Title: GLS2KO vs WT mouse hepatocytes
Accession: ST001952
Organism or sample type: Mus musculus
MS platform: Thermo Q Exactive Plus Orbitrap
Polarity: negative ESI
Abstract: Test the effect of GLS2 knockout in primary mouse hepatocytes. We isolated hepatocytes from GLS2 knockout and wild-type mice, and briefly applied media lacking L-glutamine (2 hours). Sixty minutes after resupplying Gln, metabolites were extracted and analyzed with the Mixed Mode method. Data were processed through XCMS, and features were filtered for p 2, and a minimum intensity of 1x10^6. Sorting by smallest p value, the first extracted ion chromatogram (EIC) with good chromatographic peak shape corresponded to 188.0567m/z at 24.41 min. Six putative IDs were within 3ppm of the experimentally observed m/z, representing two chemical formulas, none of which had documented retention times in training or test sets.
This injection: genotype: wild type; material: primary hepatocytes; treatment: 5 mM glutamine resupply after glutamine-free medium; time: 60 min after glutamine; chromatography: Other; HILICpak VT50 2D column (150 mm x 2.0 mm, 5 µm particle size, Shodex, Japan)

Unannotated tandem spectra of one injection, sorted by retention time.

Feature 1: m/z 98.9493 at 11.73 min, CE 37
Large (15-100%): 98.9494
Small (0-15%): 82.9545

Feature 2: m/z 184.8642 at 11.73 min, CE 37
Large (15-100%): 126.9055, 184.8647
Small (0-15%): 72.2711

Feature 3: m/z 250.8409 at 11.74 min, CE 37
Large (15-100%): 100.9463, 250.8421
Small (0-15%): 126.9056

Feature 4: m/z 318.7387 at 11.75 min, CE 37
Large (15-100%): 126.9055, 318.7384
Small (0-15%): 53.8862, 57.1996, 60.6475, 72.3884, 98.4439, 137.2979, 137.6855, 175.3889

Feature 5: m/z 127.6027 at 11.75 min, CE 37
Large (15-100%): 92.2656, 113.3873, 116.2551, 117.9491

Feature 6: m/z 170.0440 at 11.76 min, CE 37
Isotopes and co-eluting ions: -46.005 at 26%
Large (15-100%): 71.3385, 102.0564
Small (0-15%): 71.3350, 77.8228, 109.4372, 121.6876

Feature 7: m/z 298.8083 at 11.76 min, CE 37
Large (15-100%): 54.1536, 61.2701, 71.2747, 95.4686, 97.3833, 126.8318, 126.9055, 141.7794, 209.7920

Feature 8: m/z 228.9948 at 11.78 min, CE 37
Large (15-100%): 203.9383, 218.7948, 224.0099

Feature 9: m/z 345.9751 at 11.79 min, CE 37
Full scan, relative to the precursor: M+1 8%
Large (15-100%): 53.7596, 100.9464, 128.7385
Small (0-15%): 52.2277, 57.7546, 62.6209, 73.7504, 133.4451, 185.3968

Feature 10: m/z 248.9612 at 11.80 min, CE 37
Large (15-100%): 98.9494
Small (0-15%): 112.9857, 126.9055

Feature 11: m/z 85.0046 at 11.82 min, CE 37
Large (15-100%): 71.3644, 72.4133, 85.0048

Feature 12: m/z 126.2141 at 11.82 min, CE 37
Large (15-100%): 51.7841, 56.3254, 59.4679, 64.9822, 65.0610, 65.7640, 66.2707, 67.5575, 67.7442, 68.8074, 74.4457, 77.1308, 77.7915, 126.2110

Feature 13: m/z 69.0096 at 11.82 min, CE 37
Large (15-100%): 53.2132, 56.3294, 58.2825, 61.5958, 64.0846

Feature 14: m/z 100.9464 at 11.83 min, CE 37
Large (15-100%): 100.9464
Small (0-15%): 84.9515

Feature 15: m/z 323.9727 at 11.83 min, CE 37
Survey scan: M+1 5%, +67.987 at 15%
Large (15-100%): 126.9055

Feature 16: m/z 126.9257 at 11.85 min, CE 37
Large (15-100%): 126.9055

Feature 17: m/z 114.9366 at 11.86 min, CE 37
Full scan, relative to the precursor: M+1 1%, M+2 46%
Large (15-100%): 114.9367
Small (0-15%): 84.0635, 90.9310, 110.0384

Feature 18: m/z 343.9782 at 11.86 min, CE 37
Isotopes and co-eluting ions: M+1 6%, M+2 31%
Large (15-100%): 71.2756, 98.9494
Small (0-15%): 66.8643, 89.3247, 131.7154, 150.2176, 217.1866, 219.6760, 322.4650

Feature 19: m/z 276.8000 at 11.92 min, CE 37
Large (15-100%): 126.9054, 276.8002

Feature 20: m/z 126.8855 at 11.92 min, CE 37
Large (15-100%): 126.9054
Small (0-15%): 127.0489

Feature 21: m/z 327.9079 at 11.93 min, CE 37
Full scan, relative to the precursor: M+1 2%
Large (15-100%): 126.9055

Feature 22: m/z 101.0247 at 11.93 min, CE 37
Large (15-100%): 84.9514

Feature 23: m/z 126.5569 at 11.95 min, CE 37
Large (15-100%): 126.9054
Small (0-15%): 127.0496

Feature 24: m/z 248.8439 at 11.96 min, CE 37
Large (15-100%): 98.9494, 248.8441
Small (0-15%): 112.9861, 126.9055

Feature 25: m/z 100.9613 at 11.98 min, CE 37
Large (15-100%): 84.9514

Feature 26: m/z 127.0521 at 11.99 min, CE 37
Large (15-100%): 126.9055

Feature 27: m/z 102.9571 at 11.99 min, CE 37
Large (15-100%): 59.0138
Small (0-15%): 66.8953

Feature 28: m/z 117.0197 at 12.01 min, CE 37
Large (15-100%): 73.0297, 117.0205
Small (0-15%): 51.6640, 80.2271

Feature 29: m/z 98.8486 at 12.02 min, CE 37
Large (15-100%): 82.9546

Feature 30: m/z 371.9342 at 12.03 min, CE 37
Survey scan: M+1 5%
Large (15-100%): 126.9055

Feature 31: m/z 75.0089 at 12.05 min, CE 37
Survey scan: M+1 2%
Large (15-100%): 75.0090
Small (0-15%): 72.9933

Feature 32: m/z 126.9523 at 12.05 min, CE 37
Large (15-100%): 126.9055
Small (0-15%): 127.0492

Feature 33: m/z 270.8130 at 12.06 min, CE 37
Large (15-100%): 126.9055

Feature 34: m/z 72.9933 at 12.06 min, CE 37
Large (15-100%): 62.9869, 72.9933

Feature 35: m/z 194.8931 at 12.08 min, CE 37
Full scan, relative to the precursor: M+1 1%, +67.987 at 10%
Large (15-100%): 126.9053

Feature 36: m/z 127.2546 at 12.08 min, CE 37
Large (15-100%): 126.9054

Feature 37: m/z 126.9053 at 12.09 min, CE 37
Large (15-100%): 126.9055

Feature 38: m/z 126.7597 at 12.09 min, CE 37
Large (15-100%): 126.9054
Small (0-15%): 127.0487

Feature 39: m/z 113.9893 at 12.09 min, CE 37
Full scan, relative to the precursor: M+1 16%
Large (15-100%): 51.8529, 53.4194, 53.7191, 58.2604, 61.6532, 68.1259, 84.1755, 95.9853

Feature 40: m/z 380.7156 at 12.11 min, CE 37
Large (15-100%): 126.9054
Small (0-15%): 380.7160
